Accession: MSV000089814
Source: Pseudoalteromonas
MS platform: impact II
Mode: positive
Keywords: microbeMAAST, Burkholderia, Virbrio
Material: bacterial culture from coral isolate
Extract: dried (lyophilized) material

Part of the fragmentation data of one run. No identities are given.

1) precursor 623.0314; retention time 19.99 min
623.0319 <100%>
540.0052 <87%>
477.9898 <45%>
393.9708 <43%>
558.0170 <33%>
475.9931 <32%>
455.9889 <31%>
331.9544 <30%>
413.9774 <25%>
415.9727 <23%>
351.9601 <21%>
289.9429 <17%>
269.9374 <14%>
353.9559 <12%>

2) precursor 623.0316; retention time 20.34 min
623.0311 <100%>
540.0061 <78%>
477.9899 <42%>
393.9701 <41%>
455.9870 <32%>
558.0172 <31%>
475.9937 <28%>
331.9537 <25%>
413.9768 <25%>
415.9733 <20%>
351.9598 <20%>
289.9429 <18%>
269.9374 <15%>
290.9261 <11%>

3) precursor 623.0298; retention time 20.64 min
623.0314 <100%>
540.0062 <67%>
393.9711 <36%>
477.9886 <35%>
475.9941 <30%>
455.9866 <27%>
558.0174 <26%>
413.9769 <24%>
331.9531 <21%>
415.9715 <21%>
289.9432 <19%>
351.9597 <15%>
269.9369 <12%>
290.9272 <11%>

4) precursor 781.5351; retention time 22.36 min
781.5381 <100%>
779.5275 <8%>

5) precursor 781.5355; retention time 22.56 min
781.5374 <100%>
201.1247 <2%>
260.1771 <2%>
257.0800 <1%>

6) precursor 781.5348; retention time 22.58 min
781.5374 <100%>
260.1735 <2%>
272.1015 <2%>

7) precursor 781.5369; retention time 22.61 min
781.5362 <100%>
340.3216 <3%>

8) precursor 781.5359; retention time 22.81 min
781.5358 <100%>
779.5185 <9%>
340.3230 <3%>

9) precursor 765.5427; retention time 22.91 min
765.5427 <100%>
195.0037 <9%>
198.9744 <6%>
575.5017 <4%>

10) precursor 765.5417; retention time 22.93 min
765.5422 <100%>
195.0035 <7%>
198.9752 <4%>
549.4911 <2%>

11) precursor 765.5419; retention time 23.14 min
765.5419 <100%>
198.9742 <4%>
195.0033 <3%>
272.1013 <2%>
197.0802 <2%>
257.0786 <1%>
116.0704 <1%>

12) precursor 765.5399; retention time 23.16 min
765.5422 <100%>
195.0027 <3%>
198.9733 <2%>
257.0789 <2%>
549.4899 <2%>
116.0704 <1%>
95.0852 <1%>

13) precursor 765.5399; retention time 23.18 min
765.5415 <100%>
101.0716 <5%>
195.0028 <4%>
198.9745 <3%>
575.5040 <2%>
95.0848 <2%>
257.0782 <2%>

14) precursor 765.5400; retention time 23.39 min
765.5419 <100%>
101.0706 <27%>
195.0033 <4%>
198.9770 <3%>

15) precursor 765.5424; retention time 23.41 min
765.5437 <100%>
101.0711 <21%>
198.9740 <5%>
195.0038 <4%>

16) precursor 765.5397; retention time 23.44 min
765.5421 <100%>
101.0713 <18%>
195.0026 <4%>
198.9745 <3%>

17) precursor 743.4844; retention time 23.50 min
195.0026 <100%>
743.4826 <45%>
197.0813 <8%>
196.0968 <7%>
176.9921 <6%>

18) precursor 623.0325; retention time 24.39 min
623.0317 <100%>
540.0054 <78%>
477.9892 <41%>
393.9705 <41%>
475.9934 <33%>
455.9862 <32%>
558.0154 <30%>
331.9539 <28%>
413.9775 <26%>
351.9610 <20%>
415.9717 <20%>
289.9427 <18%>
125.9914 <17%>
269.9379 <15%>

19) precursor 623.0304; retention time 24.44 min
623.0316 <100%>
540.0060 <81%>
393.9705 <46%>
477.9887 <44%>
475.9944 <32%>
331.9532 <31%>
455.9882 <31%>
558.0168 <29%>
415.9725 <27%>
413.9773 <26%>
351.9607 <21%>
289.9423 <16%>
269.9382 <15%>
291.9378 <13%>

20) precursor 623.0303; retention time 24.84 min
623.0317 <100%>
540.0067 <74%>
477.9904 <44%>
393.9704 <39%>
475.9938 <35%>
455.9870 <29%>
413.9761 <29%>
331.9542 <28%>
558.0180 <22%>
289.9444 <16%>
351.9614 <16%>
415.9735 <16%>
290.9270 <12%>
541.0123 <12%>

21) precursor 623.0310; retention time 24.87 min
623.0319 <100%>
540.0071 <72%>
393.9702 <39%>
477.9886 <37%>
475.9946 <29%>
455.9876 <27%>
558.0190 <25%>
413.9766 <25%>
331.9556 <22%>
351.9597 <19%>
415.9726 <18%>
289.9446 <13%>
290.9282 <12%>
457.9856 <12%>

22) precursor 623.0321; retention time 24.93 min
623.0321 <100%>
540.0068 <76%>
477.9905 <44%>
475.9949 <36%>
393.9709 <35%>
455.9868 <31%>
558.0159 <30%>
331.9543 <28%>
413.9782 <24%>
415.9721 <22%>
351.9607 <21%>
289.9436 <20%>
269.9364 <13%>
373.9633 <12%>

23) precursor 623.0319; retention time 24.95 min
623.0322 <100%>
540.0060 <81%>
477.9903 <45%>
393.9703 <42%>
558.0177 <34%>
475.9947 <34%>
455.9898 <30%>
331.9550 <29%>
413.9776 <25%>
415.9718 <22%>
289.9428 <20%>
351.9607 <20%>
457.9834 <14%>
269.9368 <13%>

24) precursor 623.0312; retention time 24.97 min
623.0330 <100%>
540.0062 <78%>
393.9713 <48%>
477.9894 <45%>
475.9940 <32%>
331.9539 <30%>
455.9873 <30%>
558.0163 <30%>
413.9775 <25%>
415.9729 <24%>
351.9608 <21%>
289.9443 <19%>
291.9408 <12%>
269.9383 <12%>

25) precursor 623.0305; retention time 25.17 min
623.0342 <100%>
540.0057 <86%>
393.9690 <49%>
477.9896 <49%>
558.0150 <36%>
475.9935 <36%>
331.9531 <35%>
455.9879 <28%>
289.9438 <24%>
413.9760 <23%>
290.9265 <23%>
125.9911 <16%>

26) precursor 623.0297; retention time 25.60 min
623.0322 <100%>
540.0059 <74%>
477.9871 <42%>
393.9693 <38%>
558.0146 <35%>
331.9523 <33%>
455.9875 <30%>
413.9748 <26%>
475.9930 <26%>
415.9739 <21%>
289.9430 <19%>
274.9309 <15%>
125.9916 <14%>

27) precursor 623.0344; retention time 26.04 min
623.0315 <100%>
540.0059 <83%>
393.9710 <46%>
475.9931 <35%>
477.9891 <35%>
558.0182 <31%>
331.9535 <30%>
413.9764 <30%>
455.9881 <29%>
415.9724 <26%>
351.9602 <21%>
289.9444 <17%>
269.9351 <16%>
290.9286 <14%>

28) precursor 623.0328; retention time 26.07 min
623.0311 <100%>
540.0052 <85%>
477.9910 <44%>
393.9714 <37%>
475.9919 <29%>
455.9861 <27%>
558.0162 <26%>
331.9525 <21%>
289.9440 <19%>
269.9373 <13%>

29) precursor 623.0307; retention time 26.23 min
623.0323 <100%>
540.0060 <98%>
393.9702 <58%>
477.9919 <53%>
455.9868 <41%>
475.9971 <39%>
558.0187 <32%>
331.9559 <30%>
413.9785 <30%>
415.9727 <30%>
289.9435 <25%>
125.9926 <19%>

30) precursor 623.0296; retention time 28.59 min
623.0340 <100%>
540.0074 <70%>
393.9724 <40%>
477.9881 <31%>
331.9528 <23%>
558.0195 <22%>
415.9752 <20%>
455.9899 <19%>
413.9770 <19%>
475.9925 <17%>
351.9605 <14%>
